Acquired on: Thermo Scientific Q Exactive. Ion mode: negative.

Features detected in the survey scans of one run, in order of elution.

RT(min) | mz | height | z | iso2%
7.81 | 222.990 | 6.0e4 | - | -
7.81 | 131.035 | 5.8e4 | - | -
7.81 | 145.040 | 5.7e4 | - | -
7.81 | 265.060 | 5.6e4 | - | -
7.81 | 325.008 | 5.4e4 | - | -
7.81 | 226.013 | 5.3e4 | - | -
7.81 | 221.139 | 5.0e4 | - | -
7.81 | 263.114 | 4.9e4 | - | -
7.81 | 300.968 | 4.7e4 | - | -
7.81 | 132.993 | 4.6e4 | - | -
7.81 | 371.105 | 4.4e4 | - | -
7.81 | 273.047 | 4.4e4 | - | -
7.81 | 168.044 | 4.4e4 | - | -
7.81 | 137.986 | 4.2e4 | - | -
7.81 | 242.103 | 4.1e4 | - | -
7.83 | 125.899 | 4.4e5 | - | -
7.83 | 187.039 | 3.8e5 | - | -
7.83 | 220.031 | 3.6e5 | - | -
7.83 | 195.088 | 3.5e5 | - | -
7.83 | 135.031 | 3.4e5 | - | -
7.83 | 134.047 | 3.3e5 | - | -
7.83 | 329.152 | 3.2e5 | 1 | 33
7.83 | 155.911 | 3.1e5 | 1 | 85
7.83 | 96.970 | 2.9e5 | - | -
7.83 | 207.047 | 2.8e5 | - | -
7.83 | 121.032 | 2.8e5 | - | -
7.83 | 146.024 | 2.5e5 | 1 | -
7.83 | 188.023 | 2.1e5 | - | -
7.83 | 233.045 | 2.0e5 | - | -
7.83 | 123.048 | 1.9e5 | - | -
7.83 | 326.110 | 1.8e5 | - | -
7.83 | 138.056 | 1.6e5 | - | -
7.83 | 86.025 | 1.5e5 | - | -
7.83 | 206.040 | 1.3e5 | - | -
7.83 | 189.036 | 1.3e5 | - | -
7.83 | 186.040 | 1.2e5 | - | -
7.83 | 151.062 | 1.0e5 | - | -
7.83 | 209.057 | 1.0e5 | - | -
7.83 | 146.867 | 9.9e4 | - | -
7.83 | 89.035 | 8.7e4 | - | -
7.83 | 135.048 | 7.4e4 | - | -
7.83 | 94.030 | 7.3e4 | - | -
7.83 | 159.025 | 7.2e4 | - | -
7.83 | 235.042 | 7.0e4 | - | -
7.83 | 213.017 | 6.4e4 | - | -
7.83 | 213.051 | 6.1e4 | - | -
7.83 | 231.065 | 6.1e4 | - | -
7.83 | 204.046 | 6.0e4 | - | -
7.83 | 192.030 | 5.9e4 | - | -
7.83 | 200.056 | 5.9e4 | - | -
7.83 | 223.038 | 5.7e4 | - | -
7.83 | 170.082 | 5.6e4 | - | -
7.83 | 318.086 | 5.2e4 | - | -
7.83 | 282.109 | 5.1e4 | - | -
7.83 | 111.031 | 4.9e4 | - | -
7.83 | 154.881 | 4.6e4 | - | -
7.83 | 159.066 | 4.6e4 | - | -
7.83 | 217.030 | 4.6e4 | - | -
7.86 | 173.004 | 4.6e5 | - | -
7.86 | 130.087 | 4.4e5 | - | -
7.86 | 74.024 | 4.4e5 | - | -
7.86 | 105.038 | 2.0e5 | - | -
7.86 | 134.036 | 1.4e5 | - | -
7.86 | 98.967 | 1.2e5 | - | -
7.86 | 143.071 | 1.0e5 | - | -
7.86 | 117.038 | 9.1e4 | - | -
7.86 | 103.022 | 7.5e4 | - | -
7.86 | 171.830 | 6.6e4 | - | -
7.86 | 173.093 | 5.9e4 | - | -
7.86 | 209.069 | 4.8e4 | - | -
7.86 | 220.929 | 4.6e4 | - | -
7.86 | 92.025 | 4.4e4 | - | -
7.86 | 165.050 | 4.2e4 | - | -
7.88 | 225.026 | 3.2e5 | - | -
7.88 | 223.029 | 3.2e5 | - | -
7.88 | 152.883 | 1.3e5 | - | -
7.88 | 150.886 | 1.2e5 | - | -
7.88 | 219.141 | 1.1e5 | - | -
7.88 | 118.969 | 9.3e4 | - | -
7.88 | 100.022 | 7.5e4 | - | -
7.88 | 194.046 | 6.5e4 | - | -
7.88 | 108.045 | 6.3e4 | - | -
7.88 | 173.829 | 6.0e4 | - | -
7.88 | 190.039 | 5.7e4 | - | -
7.88 | 136.893 | 5.1e4 | - | -
7.88 | 120.045 | 4.6e4 | - | -
7.88 | 196.025 | 4.2e4 | - | -
7.90 | 87.045 | 3.6e5 | - | -
7.90 | 171.139 | 3.1e5 | - | -
7.90 | 89.043 | 2.1e5 | - | -
7.90 | 261.067 | 1.7e5 | - | -
7.90 | 227.023 | 1.0e5 | - | -
7.90 | 122.061 | 7.8e4 | - | -
7.90 | 144.012 | 7.6e4 | - | -
7.90 | 188.955 | 5.1e4 | - | -
7.90 | 153.059 | 4.7e4 | - | -
7.90 | 160.040 | 4.7e4 | - | -
7.90 | 244.916 | 4.2e4 | - | -
7.93 | 167.836 | 4.5e5 | - | -
7.93 | 169.833 | 3.9e5 | - | -
7.93 | 136.863 | 1.7e5 | - | -
7.93 | 129.092 | 1.7e5 | - | -
7.93 | 171.832 | 1.6e5 | - | -
7.93 | 165.019 | 8.8e4 | - | -
7.93 | 183.069 | 7.6e4 | - | -
7.93 | 97.965 | 7.3e4 | - | -
7.93 | 156.066 | 5.8e4 | - | -
7.93 | 319.056 | 5.4e4 | - | -
7.95 | 98.025 | 1.7e5 | - | -
7.95 | 265.075 | 1.2e5 | - | -
7.95 | 96.977 | 6.1e4 | - | -
7.95 | 186.957 | 6.0e4 | - | -
7.95 | 231.062 | 5.4e4 | - | -
7.95 | 280.987 | 4.8e4 | - | -
7.95 | 317.058 | 4.4e4 | - | -
7.95 | 242.078 | 4.4e4 | - | -
7.98 | 139.984 | 1.0e5 | - | -
7.98 | 218.935 | 8.4e4 | - | -
7.98 | 112.015 | 7.1e4 | - | -
7.98 | 282.984 | 6.7e4 | - | -
7.98 | 246.913 | 6.1e4 | - | -
7.98 | 270.798 | 4.9e4 | - | -
8.00 | 138.019 | 3.4e5 | - | -
8.00 | 95.980 | 9.1e4 | - | -
8.00 | 208.845 | 4.6e4 | - | -
8.02 | 115.076 | 2.9e5 | - | -
8.02 | 118.030 | 1.1e5 | - | -
8.02 | 96.009 | 5.0e4 | - | -
8.05 | 143.107 | 3.5e5 | 1 | -
8.05 | 250.981 | 2.4e5 | - | -
8.05 | 156.018 | 9.9e4 | - | -
8.05 | 250.048 | 7.5e4 | - | -
8.05 | 268.801 | 6.7e4 | - | -
8.05 | 210.842 | 6.0e4 | - | -
8.05 | 293.028 | 5.6e4 | - | -
8.05 | 145.050 | 4.8e4 | - | -
8.05 | 340.943 | 4.5e4 | - | -
8.07 | 235.072 | 4.0e5 | 1 | -
8.07 | 136.991 | 6.5e4 | - | -
8.07 | 252.045 | 4.4e4 | - | -
8.10 | 252.978 | 9.6e4 | - | -
8.10 | 72.009 | 7.8e4 | - | -
8.10 | 209.934 | 6.1e4 | - | -
8.10 | 310.973 | 4.7e4 | - | -
8.10 | 94.990 | 4.6e4 | - | -
8.12 | 245.060 | 2.5e5 | - | -
8.12 | 199.170 | 2.4e5 | - | -
8.12 | 253.032 | 4.8e4 | - | -
8.12 | 176.983 | 4.3e4 | - | -
8.15 | 156.998 | 8.6e4 | - | -
8.17 | 411.107 | 3.3e5 | 1 | 31
8.17 | 255.089 | 2.8e5 | - | -
8.17 | 435.152 | 2.6e5 | 1 | -
8.17 | 375.131 | 2.2e5 | 1 | -
8.17 | 245.053 | 6.0e4 | - | -
8.17 | 311.104 | 5.0e4 | - | -
8.17 | 97.004 | 4.1e4 | - | -
8.19 | 193.013 | 1.5e5 | - | -
8.19 | 114.031 | 8.1e4 | - | -
8.19 | 438.126 | 4.9e4 | - | -
8.19 | 195.010 | 4.7e4 | - | -
8.19 | 266.804 | 4.6e4 | - | -
8.22 | 359.151 | 6.8e4 | - | -
8.22 | 79.939 | 6.5e4 | - | -
8.24 | 76.970 | 2.0e5 | - | -
8.27 | 85.999 | 1.4e5 | - | -
8.27 | 158.126 | 6.2e4 | - | -
8.32 | 218.053 | 4.6e4 | - | -
8.32 | 196.073 | 4.4e4 | - | -
8.34 | 278.000 | 1.0e5 | - | -
8.34 | 281.108 | 9.6e4 | - | -
8.34 | 286.912 | 7.0e4 | - | -
8.34 | 199.058 | 4.9e4 | - | -
8.34 | 187.087 | 4.7e4 | - | -
8.34 | 597.183 | 4.2e4 | - | -
8.37 | 235.953 | 2.0e5 | - | -
8.37 | 163.082 | 1.2e5 | - | -
8.39 | 106.041 | 4.1e5 | - | -
8.39 | 244.109 | 1.9e5 | 1 | -
8.44 | 226.801 | 5.5e4 | - | -
8.44 | 183.092 | 5.1e4 | - | -
8.51 | 174.036 | 1.7e5 | - | -
8.51 | 176.033 | 5.0e4 | - | -
8.54 | 155.009 | 5.0e4 | - | -
8.59 | 135.894 | 3.5e5 | - | -
8.59 | 156.001 | 1.2e5 | - | -
8.59 | 224.803 | 1.1e5 | - | -
8.61 | 232.979 | 4.2e4 | - | -
8.63 | 172.088 | 4.4e4 | - | -
8.63 | 134.944 | 4.3e4 | - | -
8.66 | 89.051 | 2.1e5 | - | -
8.66 | 187.042 | 8.6e4 | - | -
8.66 | 235.068 | 5.2e4 | - | -
8.66 | 130.051 | 5.0e4 | - | -
8.68 | 259.113 | 1.4e5 | 1 | -
8.68 | 137.892 | 1.1e5 | - | -
8.68 | 313.097 | 1.1e5 | - | -
8.68 | 171.027 | 5.3e4 | - | -
8.68 | 177.905 | 4.9e4 | - | -
8.71 | 186.103 | 3.2e5 | - | -
8.71 | 176.002 | 1.8e5 | - | -
8.71 | 132.900 | 1.5e5 | - | -
8.71 | 134.844 | 4.3e4 | - | -
8.73 | 176.983 | 5.4e4 | - | -
8.76 | 153.103 | 3.2e5 | 1 | -
8.76 | 201.057 | 1.6e5 | - | -
8.76 | 71.013 | 7.9e4 | - | -
8.76 | 161.035 | 6.7e4 | - | -
8.76 | 229.072 | 6.1e4 | - | -
8.76 | 74.962 | 4.9e4 | - | -
8.78 | 185.043 | 2.0e5 | - | -
8.78 | 190.026 | 7.8e4 | - | -
8.78 | 189.042 | 6.3e4 | - | -
8.80 | 336.135 | 1.7e5 | 1 | -
8.85 | 103.073 | 2.4e5 | - | -
8.85 | 103.007 | 1.8e5 | - | -
8.85 | 88.998 | 1.3e5 | - | -
8.85 | 198.892 | 5.0e4 | - | -
8.88 | 180.926 | 4.8e4 | - | -
8.90 | 249.052 | 5.9e4 | - | -
8.92 | 181.009 | 7.2e4 | - | -
8.95 | 128.035 | 3.0e5 | 1 | -
8.97 | 123.988 | 8.6e4 | - | -
8.97 | 140.963 | 7.2e4 | - | -
8.97 | 84.045 | 6.2e4 | - | -
8.97 | 156.965 | 5.0e4 | - | -
9.00 | 223.020 | 5.3e4 | - | -
9.02 | 99.006 | 1.6e5 | - | -
9.02 | 229.072 | 4.5e4 | - | -
9.05 | 153.103 | 1.7e5 | - | -
9.05 | 141.070 | 7.9e4 | - | -
9.07 | 235.072 | 1.2e5 | - | -
9.07 | 236.953 | 9.5e4 | - | -
9.07 | 283.023 | 6.4e4 | - | -
9.07 | 307.067 | 5.0e4 | - | -
9.09 | 142.066 | 2.2e5 | - | -
9.09 | 225.064 | 1.8e5 | - | -
9.09 | 159.092 | 6.5e4 | - | -
9.09 | 148.970 | 4.3e4 | - | -
9.09 | 346.018 | 4.2e4 | - | -
9.12 | 285.085 | 3.1e5 | 1 | -
9.12 | 119.050 | 2.5e5 | - | -
9.12 | 299.070 | 1.5e5 | - | -
9.12 | 157.050 | 5.1e4 | - | -
9.12 | 186.056 | 4.7e4 | - | -
9.12 | 187.107 | 4.6e4 | - | -
9.12 | 376.958 | 4.6e4 | - | -
9.12 | 130.066 | 4.3e4 | - | -
9.14 | 239.059 | 2.6e5 | - | -
9.14 | 429.154 | 2.6e5 | 1 | -
9.14 | 194.906 | 2.5e5 | - | -
9.14 | 407.172 | 2.0e5 | 1 | -
9.14 | 204.079 | 1.9e5 | - | -
9.14 | 151.026 | 1.8e5 | - | -
9.14 | 487.112 | 1.6e5 | - | -
9.14 | 288.060 | 1.5e5 | - | -
9.14 | 99.926 | 8.1e4 | - | -
9.14 | 398.123 | 8.0e4 | - | -
9.14 | 241.056 | 6.3e4 | - | -
9.14 | 277.015 | 5.8e4 | - | -
9.14 | 331.149 | 5.8e4 | - | -
9.14 | 378.955 | 5.6e4 | - | -
9.14 | 425.123 | 5.5e4 | - | -
9.14 | 489.110 | 5.5e4 | - | -
9.14 | 327.181 | 5.4e4 | - | -
9.14 | 241.217 | 4.6e4 | - | -
9.14 | 329.922 | 4.4e4 | - | -
9.14 | 115.007 | 4.3e4 | - | -
9.14 | 101.039 | 4.3e4 | - | -
9.14 | 196.025 | 4.1e4 | - | -
9.14 | 78.919 | 4.0e4 | - | -
9.16 | 319.000 | 1.4e5 | - | -
9.16 | 448.101 | 1.1e5 | - | -
9.16 | 93.034 | 1.0e5 | - | -
9.16 | 117.928 | 8.9e4 | - | -
9.16 | 391.147 | 7.8e4 | - | -
9.16 | 258.921 | 6.7e4 | - | -
9.16 | 198.954 | 6.7e4 | - | -
9.19 | 118.066 | 3.0e5 | - | -
9.19 | 165.143 | 1.9e5 | - | -
9.19 | 445.091 | 1.8e5 | - | -
9.19 | 115.920 | 1.8e5 | - | -
9.19 | 330.919 | 1.2e5 | - | -
9.19 | 320.997 | 1.0e5 | - | -
9.19 | 137.024 | 8.6e4 | - | -
9.19 | 348.139 | 8.3e4 | - | -
9.19 | 175.001 | 7.9e4 | - | -
9.19 | 89.051 | 7.8e4 | - | -
9.19 | 126.056 | 6.5e4 | - | -
9.19 | 252.941 | 5.4e4 | - | -
9.19 | 124.905 | 5.3e4 | - | -
9.19 | 204.046 | 5.2e4 | - | -
9.19 | 157.077 | 4.7e4 | - | -
9.19 | 327.086 | 4.6e4 | - | -
9.19 | 250.145 | 4.5e4 | - | -
9.19 | 172.142 | 4.4e4 | - | -
9.19 | 173.118 | 4.1e4 | - | -
9.19 | 247.990 | 4.1e4 | - | -
9.21 | 200.048 | 3.9e5 | 1 | 34
9.21 | 119.050 | 3.8e5 | - | -
9.21 | 302.106 | 2.0e5 | - | -
9.21 | 312.908 | 1.7e5 | 1 | 34
9.21 | 88.997 | 1.4e5 | - | -
9.21 | 356.171 | 1.3e5 | - | -
9.21 | 447.086 | 8.2e4 | - | -
9.21 | 342.029 | 8.1e4 | - | -
9.21 | 367.106 | 7.2e4 | - | -
9.21 | 145.050 | 6.2e4 | - | -
9.21 | 311.912 | 5.6e4 | - | -
9.21 | 577.204 | 5.5e4 | - | -
9.21 | 153.868 | 5.5e4 | - | -
9.21 | 412.125 | 5.3e4 | - | -
9.21 | 160.935 | 5.1e4 | - | -
9.21 | 138.056 | 4.7e4 | - | -
9.21 | 103.956 | 4.7e4 | - | -
9.21 | 163.063 | 4.7e4 | - | -
9.21 | 332.916 | 4.5e4 | - | -
9.21 | 134.897 | 4.4e4 | - | -
9.21 | 159.939 | 4.3e4 | - | -
9.23 | 390.143 | 4.2e5 | - | -
9.23 | 94.925 | 3.8e5 | - | -
9.23 | 204.064 | 3.0e5 | - | -
9.23 | 232.069 | 2.7e5 | - | -
9.23 | 340.033 | 2.2e5 | - | -
9.23 | 249.049 | 1.7e5 | - | -
9.23 | 158.061 | 1.2e5 | - | -
9.23 | 262.048 | 1.0e5 | - | -
9.23 | 538.193 | 6.7e4 | - | -
9.23 | 236.064 | 5.9e4 | - | -
9.23 | 130.051 | 5.6e4 | - | -
9.23 | 550.148 | 4.9e4 | - | -
9.23 | 371.104 | 4.8e4 | - | -
9.26 | 127.897 | 4.3e5 | - | -
9.26 | 322.061 | 1.7e5 | - | -
9.26 | 146.061 | 1.5e5 | - | -
9.26 | 203.174 | 1.5e5 | - | -
9.26 | 147.101 | 1.1e5 | - | -
9.26 | 334.152 | 1.1e5 | - | -
9.26 | 409.091 | 1.1e5 | - | -
9.26 | 338.037 | 9.2e4 | - | -
9.26 | 214.833 | 8.9e4 | - | -
9.26 | 212.834 | 8.2e4 | - | -
9.26 | 391.125 | 7.4e4 | - | -
9.26 | 189.041 | 6.8e4 | - | -
9.26 | 168.041 | 6.0e4 | - | -
9.26 | 284.096 | 5.9e4 | - | -
9.26 | 450.085 | 5.7e4 | - | -
9.26 | 433.135 | 4.6e4 | - | -
9.26 | 309.170 | 4.5e4 | - | -
9.26 | 403.074 | 4.5e4 | - | -
9.26 | 123.858 | 4.3e4 | - | -
9.28 | 262.022 | 7.0e4 | - | -
9.28 | 304.033 | 4.9e4 | - | -
9.28 | 411.141 | 4.8e4 | - | -
9.28 | 427.118 | 4.8e4 | - | -
9.28 | 137.035 | 4.7e4 | - | -
9.28 | 223.798 | 4.7e4 | - | -
9.28 | 157.006 | 4.7e4 | - | -
9.30 | 109.040 | 3.3e5 | - | -
9.30 | 148.040 | 1.9e5 | - | -
9.30 | 216.051 | 1.4e5 | - | -
9.30 | 209.949 | 8.9e4 | - | -
9.30 | 122.025 | 7.5e4 | - | -
9.30 | 218.006 | 7.5e4 | - | -
9.30 | 280.050 | 5.6e4 | - | -
9.30 | 385.108 | 5.5e4 | - | -
9.30 | 149.060 | 4.5e4 | - | -
9.30 | 238.039 | 4.2e4 | - | -
9.33 | 165.143 | 1.4e5 | - | -
9.33 | 158.939 | 1.1e5 | - | -
9.33 | 286.067 | 9.1e4 | - | -
9.33 | 216.087 | 8.4e4 | - | -
9.33 | 210.041 | 8.4e4 | - | -
9.33 | 306.083 | 7.9e4 | - | -
9.33 | 140.963 | 7.6e4 | - | -
9.33 | 279.989 | 5.2e4 | - | -
9.33 | 256.006 | 4.3e4 | - | -
9.35 | 248.054 | 1.3e5 | - | -
9.35 | 72.009 | 1.2e5 | - | -
9.35 | 328.078 | 5.9e4 | - | -
9.35 | 166.072 | 4.8e4 | - | -
9.35 | 115.939 | 4.1e4 | - | -
9.35 | 118.004 | 4.0e4 | - | -
9.38 | 136.891 | 4.4e5 | - | -
9.38 | 267.094 | 2.4e5 | - | -
9.38 | 112.985 | 1.5e5 | - | -
9.38 | 165.008 | 1.4e5 | - | -
9.38 | 207.077 | 1.1e5 | - | -
9.38 | 190.051 | 9.9e4 | - | -
9.38 | 164.096 | 6.5e4 | - | -
9.38 | 88.998 | 6.0e4 | - | -
9.38 | 344.025 | 4.9e4 | - | -
9.38 | 202.991 | 4.9e4 | - | -
9.38 | 145.050 | 4.6e4 | - | -
9.38 | 165.055 | 4.1e4 | - | -
9.40 | 115.076 | 2.9e5 | - | -
9.40 | 124.984 | 2.7e5 | - | -
9.40 | 364.124 | 1.1e5 | - | -
9.40 | 385.073 | 8.1e4 | - | -
9.40 | 280.947 | 7.1e4 | - | -
